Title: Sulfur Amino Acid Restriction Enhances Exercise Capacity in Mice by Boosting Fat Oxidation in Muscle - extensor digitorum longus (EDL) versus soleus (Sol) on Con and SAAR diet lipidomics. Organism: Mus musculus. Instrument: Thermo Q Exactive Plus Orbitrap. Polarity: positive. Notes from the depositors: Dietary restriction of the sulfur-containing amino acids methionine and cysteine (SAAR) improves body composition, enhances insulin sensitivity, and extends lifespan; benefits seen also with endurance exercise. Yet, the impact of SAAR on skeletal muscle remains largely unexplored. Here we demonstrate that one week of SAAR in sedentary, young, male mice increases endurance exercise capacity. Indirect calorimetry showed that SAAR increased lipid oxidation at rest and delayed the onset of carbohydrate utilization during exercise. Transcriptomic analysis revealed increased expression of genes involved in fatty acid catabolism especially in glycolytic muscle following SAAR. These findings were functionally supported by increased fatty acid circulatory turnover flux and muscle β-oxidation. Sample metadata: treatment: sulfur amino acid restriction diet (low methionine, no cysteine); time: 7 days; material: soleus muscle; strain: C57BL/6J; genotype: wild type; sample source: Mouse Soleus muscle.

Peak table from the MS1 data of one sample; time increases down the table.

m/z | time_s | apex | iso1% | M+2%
886.556 | 724 | 4.0e5 | - | -
487.412 | 724 | 3.7e5 | - | -
491.334 | 724 | 3.7e5 | - | -
356.302 | 724 | 3.4e5 | - | -
531.438 | 724 | 3.4e5 | - | -
459.381 | 724 | 3.4e5 | - | -
842.590 | 725 | 2.1e6 | 56 | -
800.579 | 725 | 2.1e6 | 51 | -
585.240 | 725 | 1.7e6 | 19 | -
707.605 | 725 | 1.5e6 | 50 | -
407.312 | 725 | 1.5e6 | 24 | -
447.381 | 725 | 1.4e6 | 27 | -
439.355 | 725 | 1.3e6 | 29 | -
377.302 | 725 | 1.3e6 | 23 | 45
575.501 | 725 | 1.0e6 | 35 | -
385.245 | 725 | 9.6e5 | - | -
433.365 | 725 | 9.5e5 | - | -
435.344 | 725 | 7.8e5 | - | -
696.269 | 725 | 7.8e5 | - | -
321.239 | 725 | 7.5e5 | - | -
433.328 | 725 | 6.9e5 | - | -
790.538 | 725 | 6.9e5 | 42 | -
590.195 | 725 | 6.5e5 | - | -
605.511 | 725 | 6.0e5 | - | -
332.292 | 725 | 5.6e5 | - | -
589.516 | 725 | 5.2e5 | - | -
808.549 | 725 | 4.9e5 | - | -
721.584 | 725 | 4.7e5 | 71 | -
521.075 | 725 | 4.6e5 | - | -
465.333 | 725 | 4.6e5 | - | -
405.333 | 725 | 4.3e5 | - | -
615.532 | 725 | 4.3e5 | - | -
463.340 | 725 | 4.3e5 | - | -
419.349 | 725 | 4.1e5 | - | -
377.281 | 725 | 4.1e5 | - | -
497.360 | 725 | 3.9e5 | - | -
453.334 | 725 | 3.8e5 | - | -
559.469 | 725 | 3.8e5 | - | -
627.438 | 725 | 3.7e5 | - | -
479.320 | 725 | 3.6e5 | - | -
391.317 | 725 | 3.5e5 | - | -
304.260 | 725 | 3.5e5 | - | -
301.216 | 725 | 3.4e5 | - | -
483.380 | 725 | 3.4e5 | - | -
457.329 | 725 | 3.4e5 | - | -
491.370 | 725 | 3.4e5 | - | -
824.543 | 727 | 3.0e6 | 46 | 11
697.525 | 727 | 1.6e6 | 38 | -
846.525 | 727 | 1.5e6 | 44 | -
499.093 | 727 | 1.4e6 | 31 | 63
465.466 | 727 | 1.2e6 | 38 | -
482.493 | 727 | 8.5e5 | 31 | -
441.297 | 727 | 7.7e5 | - | -
678.298 | 727 | 7.5e5 | - | -
593.942 | 727 | 6.4e5 | - | -
466.258 | 727 | 6.0e5 | 38 | -
503.479 | 727 | 5.8e5 | - | -
485.360 | 727 | 5.6e5 | - | -
645.542 | 727 | 4.7e5 | - | -
557.381 | 727 | 4.7e5 | - | -
774.504 | 727 | 4.6e5 | - | -
511.339 | 727 | 4.2e5 | - | -
836.541 | 727 | 4.2e5 | - | -
533.492 | 727 | 3.9e5 | - | -
535.398 | 727 | 3.8e5 | - | -
603.532 | 727 | 3.7e5 | - | -
417.336 | 727 | 3.7e5 | - | -
526.316 | 727 | 3.6e5 | - | -
645.469 | 727 | 3.5e5 | - | -
675.543 | 728 | 2.6e6 | 43 | -
358.201 | 728 | 2.1e6 | 23 | -
357.314 | 728 | 1.7e6 | - | -
355.299 | 728 | 9.9e5 | - | -
326.341 | 728 | 7.1e5 | - | -
570.545 | 728 | 7.0e5 | 41 | -
405.372 | 728 | 6.7e5 | - | -
489.356 | 728 | 6.1e5 | - | -
425.377 | 728 | 6.1e5 | - | -
355.320 | 728 | 6.1e5 | - | -
428.373 | 728 | 5.6e5 | - | -
529.459 | 728 | 5.5e5 | - | -
814.558 | 728 | 5.3e5 | 61 | -
339.325 | 728 | 5.1e5 | - | -
341.304 | 728 | 4.4e5 | - | -
447.419 | 728 | 4.3e5 | - | -
405.313 | 728 | 4.0e5 | - | -
479.445 | 728 | 3.8e5 | - | -
868.509 | 728 | 3.6e5 | - | -
463.450 | 728 | 3.6e5 | - | -
728.258 | 728 | 3.5e5 | - | -
365.302 | 729 | 1.4e6 | 19 | -
418.258 | 729 | 1.2e6 | - | -
329.242 | 729 | 5.1e5 | - | -
639.438 | 729 | 4.3e5 | - | -
449.435 | 731 | 1.4e6 | 26 | -
552.535 | 731 | 8.6e5 | 39 | -
466.461 | 731 | 7.3e5 | - | -
367.155 | 731 | 7.0e5 | - | -
463.487 | 731 | 4.8e5 | - | -
655.376 | 731 | 4.2e5 | - | -
